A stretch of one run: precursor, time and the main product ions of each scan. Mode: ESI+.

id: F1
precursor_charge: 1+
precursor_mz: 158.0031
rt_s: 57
mz_values: [52.9254,77.8767,97.0074,106.9921,125.0028,152.9973,158.0029]
intensity_values: [1,2,3,35,100,4,7]

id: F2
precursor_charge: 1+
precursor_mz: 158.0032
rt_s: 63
mz_values: [67.9104,95.1335,97.0076,102.0917,106.9921,109.9350,125.0027,143.0125,152.1537,152.9976,158.0029]
intensity_values: [2,2,4,5,36,2,100,2,2,6,4]

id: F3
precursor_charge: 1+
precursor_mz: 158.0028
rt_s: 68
mz_values: [97.0078,102.0918,106.9920,125.0027,131.8400,134.9881,152.9976,158.0031]
intensity_values: [2,3,38,100,2,2,7,6]

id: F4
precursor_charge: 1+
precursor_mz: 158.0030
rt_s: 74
mz_values: [61.0701,86.9834,90.9826,106.9919,124.0011,125.0026,151.1952,152.9974,158.0030]
intensity_values: [2,2,2,34,2,100,2,5,6]

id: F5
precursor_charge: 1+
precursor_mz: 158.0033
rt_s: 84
mz_values: [73.0500,74.9408,97.0076,101.9795,102.0914,105.9156,106.9921,121.9492,125.0028,129.9910,134.9866,152.9977,158.0030]
intensity_values: [2,2,2,2,2,2,35,2,100,2,3,5,6]

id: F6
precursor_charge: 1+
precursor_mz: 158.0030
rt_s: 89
mz_values: [54.9274,55.0767,96.0319,102.0911,106.9920,125.0027,128.0877,152.9978,158.0028]
intensity_values: [3,3,3,3,35,100,3,3,5]

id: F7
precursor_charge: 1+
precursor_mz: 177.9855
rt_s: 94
mz_values: [55.0718,58.0882,60.0082,134.9912,160.0737]
intensity_values: [84,96,78,100,91]

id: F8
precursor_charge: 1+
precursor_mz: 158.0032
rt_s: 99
mz_values: [64.0336,64.0891,97.0075,106.9920,125.0028,149.0750,152.9971,158.0027]
intensity_values: [2,2,4,42,100,2,6,4]

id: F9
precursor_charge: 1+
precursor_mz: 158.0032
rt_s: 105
mz_values: [54.0345,59.9856,61.9771,63.9323,97.0078,106.9921,125.0028,140.9552,152.9984,158.0030]
intensity_values: [3,3,3,3,6,45,100,4,4,9]

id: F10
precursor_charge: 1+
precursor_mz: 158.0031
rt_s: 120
mz_values: [80.9857,93.9639,97.0073,102.0904,106.9919,125.0027,126.9340,134.0174,138.0921,152.9971,158.0033]
intensity_values: [2,3,2,3,39,100,3,2,2,8,7]

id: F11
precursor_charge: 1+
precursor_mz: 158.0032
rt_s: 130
mz_values: [85.9846,103.8547,106.9922,125.0028,137.0988,144.9700,150.9226,152.9975,158.0038]
intensity_values: [3,4,29,100,4,4,3,4,4]

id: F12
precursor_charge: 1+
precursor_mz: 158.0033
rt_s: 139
mz_values: [61.9061,64.9422,79.0738,83.0691,102.0917,104.1308,106.1140,106.9922,125.0028,132.1082,134.9873,144.9060,158.0040]
intensity_values: [4,4,5,5,5,5,4,37,100,5,5,6,8]

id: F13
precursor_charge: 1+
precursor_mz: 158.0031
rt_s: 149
mz_values: [62.9300,94.1161,106.9918,109.0783,125.0028]
intensity_values: [4,3,34,3,100]

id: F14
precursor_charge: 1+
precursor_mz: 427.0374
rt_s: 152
mz_values: [176.2101,212.0571,213.0881,216.0856,221.8764,223.1090,241.1198,244.0830,253.1204,257.0790,267.1564,269.1141,271.1301,283.1317,285.1091,299.1253,300.1346,427.0370]
intensity_values: [2,4,4,4,3,4,3,8,4,4,3,65,36,5,10,9,9,100]

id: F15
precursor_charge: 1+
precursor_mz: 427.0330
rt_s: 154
mz_values: [61.9832,82.0972,103.0449,122.0787,134.8567,141.1364,171.1213,203.0799,213.0874,244.0831,252.1099,269.1143,271.1299,283.1289,299.1239,312.6722,316.1809,427.0376]
intensity_values: [3,3,4,4,3,4,4,4,9,4,4,77,38,4,6,3,4,100]

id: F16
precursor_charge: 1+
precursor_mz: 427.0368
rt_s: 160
mz_values: [86.8793,165.9449,209.0654,236.8282,253.1580,269.1140,271.1294,272.3376,285.1116,299.1273,330.1334,393.4306,393.7974,394.3890,400.0683,414.2650,427.0378]
intensity_values: [5,4,5,5,5,79,38,5,5,13,5,8,5,6,5,5,100]

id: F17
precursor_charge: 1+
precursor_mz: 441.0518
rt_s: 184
mz_values: [58.0429,223.1080,226.0717,227.1021,258.0981,267.1344,271.0916,279.9524,281.1148,283.1295,285.1451,299.1230,313.1411,314.1476,340.0233,371.8882,426.0323,441.0533]
intensity_values: [3,7,8,3,3,5,7,3,3,76,43,8,19,6,3,3,3,100]

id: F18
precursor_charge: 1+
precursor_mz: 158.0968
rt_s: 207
mz_values: [76.9030,85.9997,99.8968,102.0909,106.9919,107.8639,113.9748,115.0945,125.0028,133.9722,136.0036,158.0968]
intensity_values: [1,1,1,3,12,2,1,1,29,1,1,100]

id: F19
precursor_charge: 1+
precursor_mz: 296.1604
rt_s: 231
mz_values: [65.0592,93.8643,100.0105,204.0963,229.2888,243.9511,250.2328,278.1037,278.1382,286.8534,296.1615]
intensity_values: [5,6,5,5,6,5,6,10,6,6,100]

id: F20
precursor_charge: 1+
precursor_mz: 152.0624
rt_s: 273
mz_values: [53.9384,59.0916,67.0929,72.9364,152.0624]
intensity_values: [11,15,14,14,100]

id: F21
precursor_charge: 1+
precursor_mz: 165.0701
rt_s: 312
mz_values: [60.0875,72.0893,79.9641,88.9411,111.0771,115.0918,117.9171,123.0678,124.1645,132.9069,141.9794,165.0707]
intensity_values: [6,5,6,5,5,5,8,5,6,6,9,100]

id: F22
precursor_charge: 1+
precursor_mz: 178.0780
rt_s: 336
mz_values: [82.0518,110.0931,112.0098,140.0189,178.0766]
intensity_values: [14,15,12,14,100]

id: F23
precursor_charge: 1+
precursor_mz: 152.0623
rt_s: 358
mz_values: [61.0538,65.0412,95.0726,95.9596,96.0854,107.9598,152.0623]
intensity_values: [8,6,6,5,11,14,100]

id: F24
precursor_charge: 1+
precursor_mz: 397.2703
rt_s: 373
mz_values: [67.9978,71.9619,83.0438,89.0199,185.8370,228.0610,261.2314,279.2448,283.8842,297.2551,341.1842,375.1266,379.2615,397.2710]
intensity_values: [1,1,2,1,2,1,1,16,1,16,2,2,13,100]

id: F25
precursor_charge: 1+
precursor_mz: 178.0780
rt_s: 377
mz_values: [77.1064,84.0625,130.1213,178.0773]
intensity_values: [9,11,16,100]

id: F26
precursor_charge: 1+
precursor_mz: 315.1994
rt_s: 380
mz_values: [81.0702,93.0703,95.0855,97.1015,105.0705,109.1021,119.0166,119.0863,123.1173,131.0170,137.1326,143.0170,161.0281,165.0929,179.1079,189.1654,297.8241,315.1998]
intensity_values: [6,8,11,12,10,13,15,12,9,9,5,18,7,11,6,13,6,100]

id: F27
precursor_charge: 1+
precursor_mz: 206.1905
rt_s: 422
mz_values: [63.9352,76.9393,102.8652,119.1377,123.8595,124.9816,125.0462,136.1587,172.0830,177.1421,206.1910]
intensity_values: [7,5,6,5,5,6,5,6,6,7,100]

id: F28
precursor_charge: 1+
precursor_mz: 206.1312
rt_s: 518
mz_values: [97.0648,100.0758,111.0645,111.1174,118.1475,124.8516,135.1174,153.1284,170.1552,206.1316]
intensity_values: [13,11,7,10,6,5,16,13,9,100]

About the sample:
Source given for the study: environmental samples
Sample: material: algae extract 45% in marine DOM; method: laboratory 4; extract: PPL solid-phase extraction
Dataset: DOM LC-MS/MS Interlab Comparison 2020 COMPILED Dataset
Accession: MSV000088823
